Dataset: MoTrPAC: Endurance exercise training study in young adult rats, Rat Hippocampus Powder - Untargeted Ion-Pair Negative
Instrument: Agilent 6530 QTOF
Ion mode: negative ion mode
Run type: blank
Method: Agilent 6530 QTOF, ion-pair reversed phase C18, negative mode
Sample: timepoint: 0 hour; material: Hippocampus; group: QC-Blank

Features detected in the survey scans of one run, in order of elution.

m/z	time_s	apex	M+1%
1148.026	857	2.0e3	106
1031.005	857	2.0e3	-
1145.000	857	1.9e3	-
1085.013	857	1.9e3	-
1077.003	857	1.8e3	98
1037.004	857	1.8e3	-
972.011	857	1.8e3	62
992.010	857	1.7e3	93
1018.021	857	1.7e3	-
1023.009	857	1.5e3	-
928.005	857	1.3e3	-
896.976	857	1.2e3	-
950.996	857	1.1e3	-
551.013	857	9.0e2	-
593.002	857	8.6e2	-
874.009	857	8.6e2	-
855.999	857	7.6e2	-
870.997	857	7.6e2	-
850.993	857	7.0e2	-
1070.026	858	2.0e3	-
1091.008	858	1.9e3	-
1076.022	858	1.8e3	-
990.023	858	1.6e3	-
991.007	858	1.6e3	-
1124.171	858	1.4e3	-
928.016	858	1.2e3	-
877.999	858	9.9e2	-
825.999	858	9.8e2	-
943.005	858	9.8e2	-
499.287	858	7.7e2	-
1174.027	859	2.1e3	-
1006.020	859	2.1e3	-
1054.018	859	2.0e3	-
1110.027	859	2.0e3	-
1139.010	859	2.0e3	-
1106.025	859	2.0e3	-
1176.016	859	2.0e3	102
1170.023	859	2.0e3	-
1052.026	859	2.0e3	-
1066.997	859	1.8e3	-
1192.033	859	1.7e3	-
1161.006	859	1.7e3	-
1021.012	859	1.6e3	-
1000.022	859	1.6e3	-
997.010	859	1.6e3	-
912.005	859	1.5e3	-
893.987	859	1.4e3	-
986.013	859	1.4e3	-
910.982	859	1.3e3	-
955.014	859	1.2e3	-
560.262	859	1.2e3	-
890.991	859	1.2e3	-
937.015	859	1.1e3	-
884.010	859	1.0e3	-
516.951	859	9.5e2	-
543.299	859	8.7e2	-
880.995	859	8.3e2	-
872.992	859	8.2e2	-
1165.893	859	7.3e2	-
1150.028	860	2.1e3	-
1125.015	860	2.1e3	-
1030.020	860	2.1e3	-
1066.025	860	2.1e3	-
1190.991	860	2.0e3	-
1046.010	860	2.0e3	-
1048.027	860	1.9e3	-
1158.028	860	1.9e3	-
1002.007	860	1.8e3	-
1182.020	860	1.7e3	-
1082.021	860	1.7e3	107
934.005	860	1.7e3	-
989.001	860	1.6e3	-
958.002	860	1.6e3	-
1019.010	860	1.5e3	-
115.917	860	1.2e3	-
907.000	860	1.1e3	-
371.280	860	7.0e2	-
1090.016	861	1.9e3	-
1040.994	861	1.8e3	-
912.996	861	1.2e3	-
1140.029	862	2.1e3	-
1152.025	862	2.0e3	-
1050.013	862	1.9e3	-
1122.024	862	1.9e3	-
1042.016	862	1.8e3	-
1058.022	862	1.8e3	94
982.009	862	1.8e3	-
945.998	862	1.6e3	-
918.998	862	1.5e3	-
1009.015	862	1.5e3	-
1080.993	862	1.5e3	-
556.266	862	1.5e3	-
916.005	862	1.3e3	-
925.996	862	1.2e3	88
910.015	862	1.2e3	-
976.018	863	2.1e3	-
350.115	863	2.1e3	-
990.009	863	2.0e3	-
1176.032	863	2.0e3	-
966.005	863	2.0e3	64
1126.028	863	2.0e3	-
1132.028	863	1.9e3	-
1138.021	863	1.9e3	-
1102.020	863	1.9e3	-
1024.015	863	1.9e3	-
1078.027	863	1.8e3	-
1010.014	863	1.8e3	-
1192.011	863	1.8e3	-
750.383	863	1.7e3	-
952.010	863	1.6e3	-
1153.012	863	1.6e3	114
1062.995	863	1.6e3	-
964.003	863	1.6e3	-
1011.005	863	1.5e3	-
969.003	863	1.4e3	-
481.289	863	1.4e3	-
998.997	863	1.3e3	-
924.008	863	1.3e3	-
903.014	863	1.1e3	-
901.992	863	1.1e3	-
900.995	863	9.5e2	-
869.998	863	8.8e2	-
840.007	863	6.9e2	-
1060.002	864	2.0e3	-
1188.998	864	1.8e3	-
988.001	864	1.7e3	-
440.147	864	1.7e3	-
998.014	864	1.7e3	-
542.298	864	1.6e3	-
1050.991	864	1.5e3	-
1000.005	864	1.4e3	-
911.989	864	1.4e3	-
930.001	864	1.3e3	-
923.998	864	1.2e3	-
894.986	864	1.1e3	-
946.985	864	1.1e3	-
962.998	864	1.0e3	-
908.012	864	1.0e3	-
554.072	864	8.5e2	-
1033.998	865	2.0e3	-
1084.005	865	2.0e3	-
1076.000	865	1.9e3	-
1144.009	865	1.8e3	-
1032.001	865	1.7e3	67
1005.997	865	1.7e3	-
553.988	865	1.5e3	-
956.006	865	1.3e3	-
1022.994	865	1.3e3	-
574.291	865	1.3e3	-
309.141	865	1.2e3	-
497.292	865	1.2e3	-
389.985	865	1.1e3	-
913.999	865	1.0e3	-
1188.158	865	1.0e3	-
903.987	865	9.7e2	-
808.986	865	8.0e2	-
498.282	866	2.0e3	-
1064.013	866	1.9e3	-
1114.024	866	1.9e3	-
1056.010	866	1.8e3	-
1042.157	866	1.8e3	-
984.987	866	1.8e3	-
1191.015	866	1.7e3	-
872.206	866	1.7e3	-
1107.002	866	1.7e3	-
1012.012	866	1.7e3	-
958.013	866	1.6e3	-
944.001	866	1.5e3	59
941.008	866	1.4e3	-
617.281	866	1.3e3	-
1022.008	867	2.1e3	-
1088.016	867	2.1e3	-
1168.030	867	2.1e3	-
1124.020	867	2.0e3	-
1098.008	867	1.9e3	-
1180.031	867	1.8e3	-
1109.003	867	1.8e3	-
1064.995	867	1.7e3	-
485.266	867	1.7e3	-
1020.007	867	1.5e3	-
917.993	867	1.1e3	-
598.955	867	1.0e3	-
461.146	867	9.9e2	-
638.967	867	9.0e2	-
898.989	867	7.5e2	-
587.307	867	7.2e2	-
1103.200	867	6.7e2	-
1136.015	868	1.9e3	-
1164.005	868	1.8e3	-
993.994	868	1.7e3	-
942.990	868	1.5e3	-
1127.000	868	1.5e3	-
992.994	868	1.4e3	-
1132.009	868	1.4e3	-
1000.991	868	1.4e3	-
915.992	868	9.9e2	-
932.003	868	9.7e2	84
895.995	868	9.1e2	-
1118.022	869	2.0e3	-
1002.010	869	1.7e3	-
976.000	869	1.6e3	-
910.002	869	1.4e3	-
938.007	869	1.4e3	-
912.000	869	1.3e3	-
493.322	869	1.3e3	-
512.298	869	1.3e3	-
595.981	869	1.2e3	-
967.996	869	1.1e3	-
377.180	869	1.0e3	-
558.283	869	8.0e2	-
392.963	869	7.4e2	-
494.285	870	2.1e3	-
469.018	870	2.1e3	-
1074.021	870	2.0e3	-
387.017	870	2.0e3	-
1162.013	870	1.9e3	-
1108.011	870	1.9e3	-
986.003	870	1.6e3	-
402.287	870	1.5e3	-
920.005	870	1.4e3	-
1015.009	870	1.3e3	-
935.999	870	1.0e3	-
516.951	870	8.1e2	-
890.005	870	8.0e2	-
948.995	870	7.0e2	-
1196.023	871	1.9e3	-
1036.005	871	1.8e3	-
1154.011	871	1.7e3	-
1082.006	871	1.6e3	78
1010.992	871	1.1e3	-
960.996	871	9.1e2	-
490.349	871	8.3e2	-
1066.006	872	2.0e3	-
1134.007	872	1.8e3	-
570.315	872	1.5e3	-
1173.009	872	1.2e3	-
399.313	872	1.1e3	-
1179.030	872	1.1e3	-
947.020	872	7.0e2	-
944.021	873	1.1e3	-
1041.033	873	1.1e3	-
928.014	873	1.1e3	-
1021.033	873	9.6e2	-
1075.031	873	9.2e2	-
545.266	874	1.8e3	-
556.273	874	1.4e3	-
1078.006	874	1.3e3	-
1111.024	874	1.2e3	-
1027.016	874	1.1e3	-
573.316	875	1.8e3	-
1154.040	875	1.6e3	-
1088.035	875	1.6e3	-
1138.032	875	1.5e3	-
1186.046	875	1.4e3	-
1094.039	875	1.4e3	-
1022.028	875	1.3e3	-
551.320	875	1.3e3	-
976.018	875	1.3e3	-
1068.029	875	1.2e3	-
1084.031	875	1.1e3	94
985.009	875	1.1e3	-
1073.026	875	1.1e3	-
1129.027	875	1.1e3	-
323.169	875	1.0e3	-
469.285	875	1.0e3	-
986.028	875	9.7e2	90
940.022	875	7.6e2	-
949.018	875	7.6e2	-
586.326	876	1.7e3	-
982.016	876	1.4e3	-
1124.023	876	1.4e3	-
949.995	876	1.2e3	-
1132.028	876	1.2e3	-
573.352	876	1.1e3	-
1189.033	876	1.0e3	-
1095.022	876	9.8e2	-
631.305	876	7.2e2	-
886.008	876	7.0e2	-
1118.021	877	1.3e3	-
1150.038	877	1.3e3	-
970.010	877	1.0e3	-
1097.016	877	9.6e2	-
992.002	878	1.8e3	-
1074.040	878	1.3e3	-
574.306	878	1.2e3	-
1052.033	878	1.2e3	-
950.027	878	1.2e3	-
909.015	878	8.8e2	-
1117.032	878	8.4e2	-
601.425	878	8.1e2	-
1100.033	879	1.5e3	-
560.154	879	1.4e3	-
1048.036	879	1.4e3	-
491.318	879	1.3e3	-
1134.032	879	1.3e3	-
565.332	879	1.3e3	-
607.379	879	1.3e3	-
1110.031	879	1.2e3	-
1072.025	879	1.1e3	-
632.278	880	1.5e3	-
1086.031	880	1.4e3	-
557.179	880	1.3e3	-
1196.034	880	1.2e3	-
1002.022	880	1.2e3	-
1008.022	880	1.1e3	-
1149.438	880	1.1e3	-
1107.034	880	1.0e3	-
1180.038	880	9.7e2	96
1032.266	880	8.6e2	-
465.310	880	8.4e2	-
1089.023	880	8.2e2	-
911.004	880	7.9e2	-
552.325	880	7.8e2	-
1157.036	880	7.7e2	-
563.126	881	1.6e3	-
1046.032	881	1.4e3	-
571.328	881	1.1e3	-
1101.018	881	1.0e3	-
979.486	881	9.7e2	-
472.338	881	9.4e2	-
1035.035	881	9.0e2	-
397.226	882	1.9e3	-
1076.973	882	1.6e3	-
1178.032	882	1.3e3	-
970.028	882	8.5e2	-
556.283	883	1.4e3	-
1142.039	883	1.1e3	-
1144.030	883	9.0e2	-
1031.016	883	8.5e2	-
555.299	883	8.1e2	-
990.019	883	7.7e2	-
1082.008	883	7.6e2	-
441.253	884	1.3e3	-
868.566	884	1.2e3	-
1056.021	884	1.1e3	80
995.993	884	1.0e3	-
1118.036	884	9.4e2	-
1192.030	884	9.3e2	-
1013.017	884	8.7e2	-
912.016	884	6.8e2	-
1054.017	885	1.3e3	-
485.281	885	1.2e3	-
1068.015	885	1.2e3	-
1162.028	885	1.2e3	-
1146.027	885	1.1e3	-
377.189	885	9.8e2	-
1039.017	885	9.8e2	-
1062.015	885	9.6e2	-
1020.016	885	8.9e2	-
1174.022	885	8.9e2	-
1149.032	885	8.8e2	-
1002.013	885	7.8e2	-
510.327	885	7.0e2	-
633.280	885	6.7e2	-
984.997	886	1.3e3	-
568.268	886	1.2e3	-
788.613	886	9.3e2	-
1163.009	886	9.3e2	-
1195.026	886	8.1e2	-
1177.033	886	7.7e2	-
1167.034	886	7.4e2	-
894.945	886	7.4e2	-
948.015	886	6.9e2	-
954.036	886	6.9e2	-
653.300	887	1.3e3	-
1039.229	887	8.7e2	-
1012.004	887	8.4e2	-
1017.997	887	6.6e2	-
554.453	888	1.6e3	-
457.401	888	1.3e3	-
914.274	888	1.1e3	-
1142.024	888	9.6e2	-
630.297	888	9.1e2	-
1147.011	888	9.0e2	-
395.149	888	8.8e2	-
1052.010	888	8.8e2	-
562.361	888	8.3e2	-
337.186	888	8.2e2	-
579.348	889	1.6e3	34
574.168	889	1.4e3	-
637.361	889	1.2e3	55
1092.003	889	1.2e3	-
542.303	889	1.2e3	-
829.297	889	1.2e3	-
1064.018	889	1.0e3	-
1030.008	889	8.8e2	-
1112.017	889	8.5e2	-
1015.267	889	7.7e2	-
1165.010	889	7.2e2	-
888.019	889	7.1e2	-
1056.016	889	6.9e2	-
584.348	889	6.7e2	-
1098.245	890	1.9e3	-
852.585	890	1.8e3	45
1006.007	890	1.7e3	-
577.143	890	1.6e3	-
929.293	890	1.6e3	-
378.157	890	1.5e3	-
558.296	890	1.3e3	-
667.095	890	1.1e3	-
